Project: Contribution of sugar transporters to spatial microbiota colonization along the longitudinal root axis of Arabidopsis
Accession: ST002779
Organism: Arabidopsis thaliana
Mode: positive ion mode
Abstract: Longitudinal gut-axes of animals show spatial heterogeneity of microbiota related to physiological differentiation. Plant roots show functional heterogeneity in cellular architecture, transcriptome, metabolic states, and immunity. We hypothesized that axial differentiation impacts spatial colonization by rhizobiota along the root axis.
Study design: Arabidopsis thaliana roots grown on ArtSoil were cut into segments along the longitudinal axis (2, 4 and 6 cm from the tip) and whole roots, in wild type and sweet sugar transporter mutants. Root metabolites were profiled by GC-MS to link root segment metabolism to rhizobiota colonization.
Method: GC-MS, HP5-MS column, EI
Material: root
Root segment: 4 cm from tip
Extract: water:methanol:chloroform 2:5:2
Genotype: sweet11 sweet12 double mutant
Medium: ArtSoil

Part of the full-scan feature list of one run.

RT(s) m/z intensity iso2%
1317 105.0 1.8e3 -
1317 247.0 1.7e3 -
1317 190.0 1.7e3 -
1317 241.0 2.2e3 -
1317 109.0 2.0e3 -
1317 237.0 1.7e3 -
1317 230.0 2.0e3 -
1319 243.0 3.2e3 -
1319 319.1 4.5e3 -
1319 362.1 2.5e3 -
1319 306.1 2.3e3 -
1320 305.1 5.9e3 -
1320 433.2 5.3e3 29
1320 293.1 3.2e3 -
1320 190.1 1.7e3 -
1320 344.0 1.6e3 -
1320 523.2 1.5e3 -
1320 291.1 1.5e3 -
1320 230.1 6.5e3 -
1320 318.1 5.5e3 -
1320 320.1 1.9e3 -
1324 206.0 1.6e3 -
1329 361.2 8.3e3 17
1329 129.0 4.8e3 -
1329 169.0 3.9e3 -
1329 354.2 1.4e4 -
1329 217.1 1.3e4 -
1329 131.0 6.3e3 -
1329 219.1 4.0e3 -
1329 243.1 3.6e3 -
1329 271.1 3.4e3 22
1329 132.0 2.2e3 -
1329 451.1 1.5e3 -
1329 325.0 9.0e3 -
1329 218.1 4.6e3 -
1329 206.1 4.3e3 -
1329 450.2 2.7e3 -
1329 87.0 2.1e3 -
1329 414.1 2.0e3 -
1329 323.0 2.0e3 -
1329 269.9 1.5e3 -
1329 205.0 7.9e3 -
1329 399.0 5.6e3 -
1329 145.1 5.2e3 -
1329 403.0 4.7e3 -
1329 280.1 4.6e3 -
1329 117.0 4.5e3 -
1329 460.9 4.2e3 29
1329 266.0 3.7e3 -
1329 251.0 2.9e3 -
1329 400.0 2.7e3 -
1329 487.1 1.9e3 -
1329 203.0 1.8e3 -
1329 563.1 1.8e3 -
1329 299.0 1.6e3 -
1329 151.0 1.5e3 -
1329 401.0 1.4e4 -
1329 505.2 1.4e4 16
1329 265.0 1.1e4 -
1329 279.0 9.0e3 -
1329 339.0 7.8e3 -
1329 577.2 4.7e3 -
1329 475.0 4.5e3 -
1329 489.1 4.4e3 -
1329 413.0 3.8e3 -
1329 459.0 2.8e3 -
1329 535.0 2.7e3 -
1329 384.9 2.3e3 -
1329 235.0 2.2e3 -
1329 285.0 2.0e3 -
1329 579.1 2.0e3 24
1329 443.1 1.8e3 -
1330 353.1 3.2e3 -
1330 477.0 2.1e3 -
1330 473.0 1.7e3 -
1330 491.0 1.7e3 19
1330 66.0 2.3e3 -
1332 97.0 3.6e3 -
1333 257.1 2.3e3 -
1336 156.0 2.0e3 -
1344 315.1 2.4e3 -
1348 257.0 1.5e3 -
1349 285.2 2.0e3 -
1353 295.1 5.4e3 28
1354 369.1 3.4e3 23
1354 221.1 1.0e4 -
1361 134.0 3.9e3 -
1365 169.0 2.5e3 -
1365 271.0 2.2e3 -
1365 264.1 3.0e3 -
1365 243.0 2.0e3 -
1365 361.2 6.3e3 19
1365 129.0 3.3e3 -
1365 232.1 1.6e3 -
1373 267.0 1.4e4 -
1373 327.0 1.1e4 -
1373 325.0 5.8e3 -
1373 250.9 2.7e3 -
1373 150.0 1.7e3 -
1373 458.9 1.7e3 -
